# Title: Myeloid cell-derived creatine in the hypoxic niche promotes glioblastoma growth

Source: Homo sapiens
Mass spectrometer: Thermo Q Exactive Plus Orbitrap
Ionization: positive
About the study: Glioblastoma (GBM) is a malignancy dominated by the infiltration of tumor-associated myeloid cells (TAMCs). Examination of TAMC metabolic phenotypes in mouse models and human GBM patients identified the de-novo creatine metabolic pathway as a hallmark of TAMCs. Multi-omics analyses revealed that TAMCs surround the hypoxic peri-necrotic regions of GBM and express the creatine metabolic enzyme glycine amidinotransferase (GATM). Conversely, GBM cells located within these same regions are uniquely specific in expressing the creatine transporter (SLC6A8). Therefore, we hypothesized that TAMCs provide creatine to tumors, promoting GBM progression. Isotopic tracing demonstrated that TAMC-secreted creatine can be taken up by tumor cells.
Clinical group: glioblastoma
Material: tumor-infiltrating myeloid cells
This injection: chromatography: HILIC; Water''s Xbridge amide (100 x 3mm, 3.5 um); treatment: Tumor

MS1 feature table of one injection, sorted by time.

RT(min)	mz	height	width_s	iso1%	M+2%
5.26	96.057	1.6e4	21	-	-
5.26	298.186	1.4e4	19	-	-
5.26	152.022	1.4e4	85	-	-
5.26	213.847	1.3e4	52	-	-
5.29	438.046	3.0e4	23	-	-
5.29	200.237	1.8e4	15	-	-
5.29	404.085	1.5e4	12	-	-
5.29	189.123	1.1e4	21	-	-
5.32	524.371	1.0e5	10	26	-
5.32	99.055	4.9e4	147	-	-
5.32	83.051	2.2e4	23	-	-
5.32	400.305	2.1e4	60	-	-
5.32	73.076	1.9e4	89	-	-
5.32	154.086	1.5e4	39	-	-
5.32	290.233	1.3e4	16	-	-
5.32	133.076	1.3e4	27	-	-
5.32	229.199	1.1e4	19	-	-
5.35	522.356	1.2e5	8	30	-
5.35	544.340	4.8e4	12	-	-
5.35	546.356	4.5e4	10	-	-
5.35	316.920	3.6e4	39	-	-
5.35	106.052	2.7e4	66	-	-
5.35	183.124	2.7e4	29	-	-
5.35	543.075	2.5e4	52	-	-
5.35	274.238	1.9e4	40	-	-
5.35	254.160	1.8e4	27	-	-
5.35	585.288	1.4e4	10	-	-
5.38	437.043	9.6e4	48	-	-
5.38	405.053	6.1e4	37	26	-
5.38	320.716	2.8e4	19	-	-
5.38	385.342	2.7e4	8	-	-
5.38	159.157	2.2e4	95	-	-
5.38	594.820	1.8e4	21	-	-
5.38	85.067	1.6e4	103	-	-
5.38	596.437	1.5e4	25	-	-
5.42	520.340	1.8e5	10	26	-
5.42	182.190	1.4e5	15	20	-
5.42	186.149	1.4e4	33	-	-
5.45	496.340	1.3e5	8	-	-
5.45	403.082	5.1e4	50	-	-
5.45	282.191	4.7e4	17	-	-
5.45	84.066	1.8e4	17	-	-
5.45	141.139	1.0e4	15	-	-
5.48	208.154	2.0e5	18	12	-
5.48	303.120	7.1e4	15	-	-
5.48	150.058	5.8e4	41	-	-
5.48	135.079	2.4e4	48	-	-
5.48	774.494	1.7e4	18	-	-
5.48	167.093	1.6e4	20	-	-
5.48	265.820	1.6e4	21	-	-
5.48	199.001	1.6e4	44	-	-
5.48	115.095	1.5e4	56	-	-
5.48	94.045	1.1e4	17	-	-
5.51	284.972	4.1e4	147	-	-
5.51	181.097	1.9e4	107	-	-
5.51	130.050	1.8e4	39	-	-
5.51	264.756	1.5e4	23	-	-
5.51	164.082	1.4e4	19	-	-
5.55	83.057	5.0e4	12	-	-
5.55	262.758	3.5e4	53	-	-
5.55	83.081	2.6e4	78	-	-
5.55	421.048	1.9e4	43	-	-
5.55	230.186	1.9e4	163	-	-
5.55	68.050	1.8e4	10	-	-
5.55	518.318	1.5e4	16	-	-
5.55	452.608	1.4e4	15	-	-
5.58	246.206	1.1e5	72	-	-
5.58	115.050	1.8e4	31	-	-
5.58	200.008	1.8e4	21	-	-
5.58	304.743	1.7e4	14	-	-
5.58	356.684	1.3e4	35	-	-
5.58	124.039	1.0e4	16	-	-
5.61	649.310	2.3e4	16	-	-
5.61	450.321	2.0e4	35	-	-
5.61	139.123	1.4e4	16	-	-
5.65	244.787	4.4e4	70	-	-
5.65	562.342	3.0e4	12	-	-
5.65	583.271	2.7e4	12	-	-
5.65	594.819	2.2e4	12	-	-
5.65	561.259	2.1e4	14	-	-
5.65	214.943	2.1e4	13	-	-
5.65	737.863	1.8e4	20	-	-
5.65	721.505	1.8e4	35	-	-
5.68	606.368	4.0e4	10	-	-
5.68	650.394	3.1e4	25	55	-
5.68	616.832	3.1e4	23	-	-
5.68	628.380	2.9e4	19	49	-
5.68	572.807	2.6e4	13	-	-
5.68	605.285	2.5e4	19	-	-
5.68	336.690	2.0e4	17	-	-
5.68	230.175	1.9e4	70	-	-
5.68	280.949	1.7e4	19	-	-
5.68	322.714	1.5e4	33	-	-
5.68	138.066	1.4e4	14	-	-
5.68	263.823	1.3e4	35	-	-
5.68	338.688	1.3e4	17	-	-
5.71	83.058	1.1e5	17	-	-
5.71	526.314	5.2e4	10	-	-
5.71	682.872	4.0e4	6	63	-
5.71	638.845	3.8e4	10	54	-
5.71	627.297	3.5e4	16	-	-
5.71	693.837	3.4e4	8	-	-
5.71	671.323	2.9e4	14	-	-
5.71	672.407	2.9e4	10	75	-
5.71	660.858	2.9e4	18	71	-
5.71	694.420	2.7e4	21	-	-
5.71	716.432	2.7e4	8	51	-
5.71	353.258	2.5e4	14	-	-
5.71	116.891	2.5e4	101	-	-
5.71	83.040	2.3e4	48	-	-
5.71	704.883	2.3e4	16	-	-
5.71	488.358	1.8e4	45	-	-
5.71	96.057	1.6e4	47	-	-
5.71	243.134	1.1e4	12	-	-
5.74	156.138	7.0e4	14	-	-
5.74	155.154	4.8e4	78	-	-
5.74	726.897	2.0e4	18	-	-
5.74	247.210	2.0e4	60	-	-
5.74	258.279	1.6e4	12	-	-
5.74	247.849	1.5e4	16	-	-
5.74	164.092	1.4e4	41	-	-
5.77	200.034	5.4e4	12	-	-
5.77	241.060	4.2e4	12	-	-
5.77	200.164	3.6e4	20	-	-
5.77	122.071	3.2e4	35	-	-
5.77	378.675	2.0e4	64	-	-
5.77	693.337	2.0e4	18	-	-
5.77	225.083	1.8e4	10	-	-
5.77	392.906	1.6e4	33	-	-
5.77	134.106	1.2e4	18	-	-
5.80	61.040	6.5e4	15	-	-
5.80	98.060	1.8e4	70	-	-
5.80	167.090	1.5e4	27	-	-
5.84	81.047	3.8e4	15	-	-
5.84	102.066	3.6e4	19	-	-
5.84	184.057	3.4e4	12	-	-
5.84	253.227	2.6e4	10	-	-
5.84	200.176	2.5e4	12	-	-
5.84	96.044	1.8e4	48	-	-
5.84	394.649	1.7e4	19	-	-
5.87	409.183	5.5e4	85	-	-
5.87	215.932	2.0e4	53	-	-
5.87	541.262	1.9e4	78	-	-
5.87	156.113	1.2e4	25	-	-
5.87	139.050	1.1e4	12	-	-
5.90	497.236	3.6e4	46	-	-
5.90	216.171	3.5e4	103	-	-
5.90	89.071	3.4e4	35	-	-
5.90	382.342	2.6e4	10	-	-
5.90	215.256	2.1e4	20	-	-
5.90	164.082	1.7e4	17	-	-
5.90	91.095	1.4e4	21	-	-
5.90	154.097	1.3e4	19	-	-
5.93	76.039	1.6e5	232	-	-
5.93	140.143	2.4e4	8	-	-
5.93	177.088	2.0e4	39	-	-
5.93	265.820	1.8e4	35	-	-
5.93	520.332	1.4e4	25	-	-
5.93	256.958	1.4e4	19	-	-
5.97	138.938	2.1e5	215	-	-
5.97	190.144	4.3e4	14	-	-
5.97	300.946	4.2e4	149	-	-
5.97	220.941	3.9e4	138	-	-
5.97	226.048	3.3e4	72	-	-
5.97	269.222	3.0e4	12	-	-
5.97	265.179	3.0e4	10	-	-
5.97	185.059	2.1e4	62	-	-
5.97	204.123	1.8e4	39	-	-
5.97	230.211	1.7e4	19	-	-
5.97	153.066	1.6e4	50	-	-
5.97	68.050	1.4e4	16	-	-
5.97	151.061	1.3e4	27	-	-
6.00	296.210	9.7e4	10	-	-
6.00	83.065	3.5e4	33	-	-
6.00	298.207	3.2e4	10	-	-
6.00	137.059	2.8e4	31	-	-
6.00	183.024	2.4e4	78	-	-
6.00	153.139	2.2e4	10	-	-
6.00	354.941	2.2e4	35	-	-
6.00	140.936	1.4e4	14	-	-
6.03	294.929	9.6e4	80	-	-
6.03	270.885	3.2e4	64	-	-
6.03	83.081	1.8e4	20	-	-
6.03	304.743	1.6e4	23	-	-
6.03	115.050	1.6e4	16	-	-
6.03	297.202	1.5e4	50	-	-
6.03	166.107	1.4e4	16	-	-
6.03	347.335	1.3e4	20	-	-
6.03	158.996	1.2e4	12	-	-
6.06	142.159	5.2e4	10	-	-
6.06	186.828	5.0e4	78	-	-
6.06	339.017	4.2e4	68	-	-
6.06	426.321	4.1e4	14	-	-
6.06	279.093	2.5e4	51	-	-
6.06	83.040	2.3e4	39	-	-
6.06	134.071	2.1e4	35	-	-
6.06	240.144	1.9e4	43	-	-
6.10	208.075	7.2e4	82	-	-
6.10	166.054	4.7e4	64	-	-
6.10	188.825	3.1e4	146	-	-
6.10	124.076	2.4e4	45	-	-
6.10	167.055	1.7e4	14	-	-
6.10	140.071	1.4e4	33	-	-
6.13	124.024	4.4e4	54	-	-
6.16	218.943	2.5e5	213	-	-
6.16	207.078	5.4e4	64	-	-
6.16	68.045	1.9e4	20	-	-
6.16	258.218	1.5e4	12	-	-
6.16	197.873	1.4e4	23	-	-
6.20	262.977	8.2e4	62	-	-
6.20	102.091	4.0e4	58	-	-
6.20	189.123	1.4e4	16	-	-
6.23	140.002	2.0e5	70	-	-
6.23	139.123	1.0e5	10	-	-
6.23	182.025	2.1e4	72	-	-
6.23	71.068	1.1e4	20	-	-
6.26	196.952	1.1e5	74	18	-
6.26	379.993	3.1e4	19	-	-
6.26	258.237	2.6e4	60	-	-
6.26	98.975	2.3e4	62	-	-
6.26	160.181	1.9e4	17	-	-
6.26	184.062	1.5e4	27	-	-
6.26	433.241	1.3e4	45	-	-
6.29	202.969	2.2e5	91	-	-
6.29	106.046	8.5e4	176	-	-
6.29	259.060	1.5e4	37	-	-
6.29	196.118	1.5e4	25	-	-
6.32	287.244	8.2e4	54	-	-
6.32	77.071	5.7e4	82	-	-
6.32	376.931	3.8e4	56	-	-
6.32	239.977	3.1e4	70	-	-
6.32	80.987	2.3e4	64	-	-
6.32	178.925	2.0e4	22	-	-
6.32	182.092	1.9e4	14	-	-
6.32	190.107	1.8e4	25	-	-
6.32	147.022	1.8e4	19	-	-
6.32	180.102	1.4e4	12	-	-
6.36	158.165	1.8e5	54	14	-
6.36	278.955	1.2e5	45	-	-
6.36	114.893	1.2e5	151	-	-
6.36	178.134	1.2e5	8	-	-
6.36	197.103	9.4e4	10	-	-
6.36	139.050	4.8e4	10	-	-
6.36	262.981	4.6e4	21	-	-
6.36	226.073	3.0e4	35	-	-
6.36	168.862	2.4e4	33	-	-
6.36	202.056	2.3e4	25	-	-
6.36	256.973	2.3e4	23	-	-
6.36	158.012	2.2e4	39	-	-
6.36	297.202	2.2e4	17	-	-
6.36	106.052	2.1e4	17	-	-
6.36	83.087	1.7e4	76	-	-
6.36	226.085	1.6e4	25	-	-
6.36	130.142	1.5e4	21	-	-
6.36	182.077	1.4e4	20	-	-
6.36	227.139	1.3e4	12	-	-
6.36	139.945	1.2e4	18	-	-
6.39	182.032	1.8e5	76	-	-
6.39	257.234	1.6e5	45	-	-
6.39	189.179	8.3e4	45	-	-
6.39	223.009	4.0e4	43	-	-
6.39	96.044	2.7e4	41	-	-
6.39	179.994	2.3e4	25	-	-
6.39	121.970	2.2e4	89	-	-
6.39	167.093	2.0e4	76	-	-
6.39	254.160	1.9e4	55	-	-
6.39	196.961	1.7e4	82	-	-
6.39	323.002	1.7e4	14	-	-
6.39	194.129	1.5e4	27	-	-
6.42	146.019	2.5e5	72	-	-
6.42	199.039	1.7e5	76	-	-
6.42	183.061	1.4e5	68	-	-
6.42	78.956	1.1e5	25	-	-
6.42	176.875	8.1e4	37	-	-
6.42	203.223	7.6e4	23	21	-
6.42	304.008	3.4e4	47	-	-
6.42	344.982	2.8e4	43	-	-
6.42	184.181	2.6e4	31	-	-
6.42	260.186	2.3e4	8	-	-
6.42	125.090	2.0e4	148	-	-
6.42	174.896	1.9e4	37	-	-
6.42	284.170	1.9e4	66	-	-
6.42	204.967	1.9e4	118	-	-
6.42	133.076	1.8e4	31	-	-
6.42	86.071	1.7e4	92	-	-
6.42	137.046	1.7e4	8	-	-
6.42	219.946	1.6e4	23	-	-
6.42	215.256	1.6e4	29	-	-
6.42	149.071	1.2e4	19	-	-
6.46	223.058	1.1e5	74	-	-
6.46	122.964	7.6e4	122	-	-
6.46	224.088	7.6e4	64	-	-
6.46	227.070	5.8e4	23	-	-
6.46	230.810	4.0e4	55	-	-
6.46	180.978	4.0e4	41	-	-
6.46	128.953	3.9e4	19	-	-
6.46	319.982	3.7e4	43	-	-
6.46	152.022	3.5e4	10	-	-
6.46	207.081	3.2e4	27	-	-
6.46	238.982	2.7e4	51	-	-
6.46	195.968	2.6e4	25	-	-
6.46	254.911	2.5e4	35	-	-
6.46	308.091	1.6e4	12	-	-
6.46	214.180	1.5e4	17	-	-
6.49	172.119	2.1e5	12	-	-
6.49	160.901	1.7e5	27	-	-
6.49	151.071	1.5e5	12	-	-
6.49	167.048	1.4e5	74	-	-
6.49	94.930	1.1e5	27	-	-
6.49	206.027	1.0e5	47	-	-
6.49	161.993	1.0e5	147	-	-
6.49	144.927	1.0e5	29	-	-
6.49	209.124	9.2e4	10	-	-
6.49	263.032	7.2e4	51	-	-
6.49	240.065	6.3e4	68	-	-
6.49	185.021	5.7e4	72	-	-
6.49	323.040	4.3e4	17	-	-
6.49	360.957	4.3e4	39	-	-
6.49	89.107	4.0e4	35	-	-
6.49	180.987	3.9e4	39	-	-
6.49	152.888	3.8e4	14	-	-
6.49	247.004	3.7e4	23	-	-
6.49	79.992	2.9e4	10	-	-
6.49	297.991	2.7e4	60	-	-
6.49	178.123	2.6e4	23	-	-
6.49	147.162	2.6e4	47	-	-
6.49	304.742	2.2e4	21	-	-
6.49	194.899	1.8e4	45	-	-
6.49	288.030	1.8e4	19	-	-
6.49	186.149	1.7e4	19	-	-
6.49	178.873	1.6e4	25	-	-
6.49	64.017	1.5e4	17	-	-
6.52	129.139	2.3e5	41	-	-
6.52	184.045	1.1e5	50	22	16
6.52	186.995	8.9e4	72	-	-
6.52	122.945	6.2e4	21	-	-
6.52	218.034	5.1e4	31	-	-
6.52	88.112	4.3e4	43	-	-
6.52	264.976	2.8e4	43	-	-
6.52	338.976	2.8e4	16	-	-
6.52	245.042	2.3e4	27	-	-
6.52	282.026	1.8e4	23	-	-
6.52	165.113	1.7e4	12	-	-
6.52	159.092	1.7e4	43	-	-
6.52	265.212	1.4e4	14	-	-
6.52	107.060	1.2e4	31	-	-
6.55	247.167	1.3e5	35	-	-
6.55	260.044	4.6e4	39	-	-
6.55	172.851	4.6e4	70	-	-
6.55	246.784	4.1e4	41	-	-
6.55	254.961	3.3e4	51	-	-
6.55	89.070	3.1e4	15	-	-
6.55	127.123	3.0e4	27	-	-
6.55	153.138	2.4e4	8	-	-
6.55	240.984	2.1e4	23	-	-
6.55	136.112	2.0e4	17	-	-
6.55	96.057	1.5e4	23	-	-
6.58	98.919	9.5e4	33	-	-
6.58	146.117	7.9e4	8	-	-
6.58	230.916	7.8e4	10	-	-
6.58	170.854	6.9e4	72	-	-
6.58	232.914	6.4e4	10	-	-
6.58	116.107	6.3e4	140	-	-
6.58	213.934	6.1e4	45	-	-
6.58	214.943	5.4e4	10	-	-
6.58	137.948	5.3e4	15	-	-
6.58	228.813	4.9e4	21	-	-
6.58	238.987	4.4e4	13	-	-
6.58	249.846	4.2e4	6	-	-
6.58	483.342	3.2e4	8	-	-
6.58	197.960	3.1e4	10	-	-
6.58	156.877	2.4e4	66	-	-
6.58	138.128	2.4e4	19	-	-
6.58	395.292	1.8e4	14	-	-
6.58	185.128	1.8e4	14	-	-
6.58	158.996	1.3e4	17	-	-
6.62	738.950	3.9e4	6	-	-
6.62	162.112	3.8e4	12	-	-
6.62	736.952	3.7e4	10	-	-
6.62	198.965	3.7e4	6	-	-
6.62	216.940	3.2e4	8	-	-
6.62	756.919	2.8e4	11	-	-
6.62	123.971	2.5e4	49	-	-
6.62	142.123	2.4e4	78	-	-
6.62	734.955	1.9e4	10	-	-
6.62	102.066	1.8e4	17	-	-
6.62	182.092	1.7e4	13	-	-
6.62	177.088	1.5e4	33	-	-
6.62	84.066	1.4e4	15	-	-
6.62	196.865	1.4e4	25	-	-
6.62	179.118	1.3e4	14	-	-
6.62	349.183	1.2e4	11	-	-
6.65	194.010	1.1e5	29	-	-
6.65	196.007	8.7e4	29	-	-
6.65	200.008	8.1e4	35	-	-
6.65	156.984	6.7e4	31	-	-
6.65	752.925	2.9e4	10	-	-
6.65	200.043	2.3e4	45	-	-
6.65	758.917	2.2e4	11	-	-
6.65	83.064	1.8e4	12	-	-
